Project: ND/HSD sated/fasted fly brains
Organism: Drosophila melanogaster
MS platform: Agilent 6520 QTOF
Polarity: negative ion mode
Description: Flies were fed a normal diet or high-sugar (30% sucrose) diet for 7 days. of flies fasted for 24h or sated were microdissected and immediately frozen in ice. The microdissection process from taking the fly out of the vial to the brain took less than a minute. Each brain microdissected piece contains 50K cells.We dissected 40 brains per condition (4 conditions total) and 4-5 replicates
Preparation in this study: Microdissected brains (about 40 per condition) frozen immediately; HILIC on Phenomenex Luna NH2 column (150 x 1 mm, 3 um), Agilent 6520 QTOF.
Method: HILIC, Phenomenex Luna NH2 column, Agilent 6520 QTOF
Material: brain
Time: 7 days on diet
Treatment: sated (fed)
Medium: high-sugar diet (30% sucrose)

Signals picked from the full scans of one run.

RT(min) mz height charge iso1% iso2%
10.09 335.927 1.0e3 - - -
10.10 297.971 1.4e3 - - -
10.12 79.957 8.9e2 - - -
10.14 328.966 9.1e2 - - -
10.15 417.998 2.0e3 - - -
10.15 319.952 1.1e3 - - -
10.15 392.942 7.3e2 - - -
10.17 241.977 1.8e3 - - -
10.17 288.972 9.5e2 - - -
10.17 254.962 8.8e2 - - -
10.17 414.053 7.6e2 - - -
10.17 1042.045 6.5e2 - - -
10.19 521.033 1.3e3 - - -
10.19 258.922 1.1e3 - - -
10.19 499.051 1.0e3 - - -
10.20 543.014 9.0e2 - - -
10.20 292.985 8.2e2 - - -
10.20 145.988 7.0e2 - - -
10.20 135.970 6.9e2 - - -
10.22 376.961 9.4e2 - - -
10.22 310.995 9.3e2 - - -
10.22 270.882 9.0e2 - - -
10.24 433.972 1.1e3 - - -
10.29 890.969 1.7e3 1 54 -
10.30 210.922 1.5e3 - - -
10.32 152.935 8.0e2 - - -
10.32 198.961 6.3e2 - - -
10.34 891.471 1.4e3 1 34 -
10.34 253.020 7.0e2 - - -
10.35 288.911 8.7e2 - - -
10.35 889.958 8.1e2 2 101 -
10.37 176.928 1.1e3 - - -
10.39 132.936 1.3e3 - - -
10.39 254.958 1.0e3 - - -
10.39 134.972 9.7e2 - - -
10.39 188.937 8.4e2 - - -
10.39 335.930 7.9e2 - - -
10.40 114.925 6.8e2 - - -
10.42 876.953 1.8e3 2 82 -
10.42 875.945 1.2e3 - - -
10.42 98.952 1.1e3 - - -
10.42 787.523 7.9e2 - - -
10.44 118.051 1.7e3 - - -
10.44 156.949 1.5e3 - - -
10.44 208.069 1.0e3 - - -
10.44 122.967 9.6e2 - - -
10.44 325.019 9.5e2 - - -
10.45 176.044 1.9e3 - - -
10.45 131.082 1.2e3 - - -
10.45 193.053 1.0e3 - - -
10.45 184.058 9.6e2 - - -
10.45 261.054 6.4e2 - - -
10.47 292.890 1.2e3 - - -
10.47 233.045 1.2e3 - - -
10.47 177.037 7.7e2 - - -
10.49 233.925 1.2e3 - - -
10.49 174.087 1.1e3 - - -
10.49 876.448 1.0e3 - - -
10.49 270.883 8.2e2 - - -
10.50 138.941 1.2e3 - - -
10.54 285.044 7.0e2 - - -
10.54 156.990 6.6e2 - - -
10.55 235.180 8.8e2 - - -
10.55 862.938 6.4e2 2 92 -
10.60 273.009 7.3e2 - - -
10.62 292.058 1.6e3 - - -
10.65 258.921 1.1e3 - - -
10.67 227.064 1.1e3 - - -
10.69 319.029 1.0e3 - - -
10.72 319.024 1.2e3 - - -
10.72 223.013 7.2e2 - - -
10.74 203.020 1.5e3 - - -
10.74 263.035 1.4e3 - - -
10.74 288.977 7.5e2 - - -
10.77 329.088 1.3e3 - - -
10.77 94.981 1.0e3 - - -
10.77 983.993 7.4e2 - - -
10.79 992.510 6.9e2 2 90 -
10.80 253.018 6.5e2 - - -
10.82 249.035 1.2e3 - - -
10.82 188.938 9.8e2 - - -
10.84 336.896 7.2e2 - - -
10.85 263.031 7.7e2 - - -
10.85 152.937 6.8e2 - - -
10.87 128.039 7.8e2 - - -
10.89 118.052 7.0e2 - - -
10.92 156.948 1.3e3 - - -
10.92 270.883 9.5e2 - - -
10.92 203.022 7.6e2 - - -
10.94 249.036 1.5e3 - - -
10.94 292.892 1.4e3 - - -
10.94 978.494 9.3e2 2 73 -
10.97 146.062 1.1e3 - - -
10.97 691.977 8.4e2 - - -
10.97 352.856 7.0e2 - - -
10.99 193.053 8.8e2 - - -
11.00 114.926 6.5e2 - - -
11.02 292.890 1.4e3 - - -
11.02 234.920 1.1e3 - - -
11.04 176.929 9.5e2 - - -
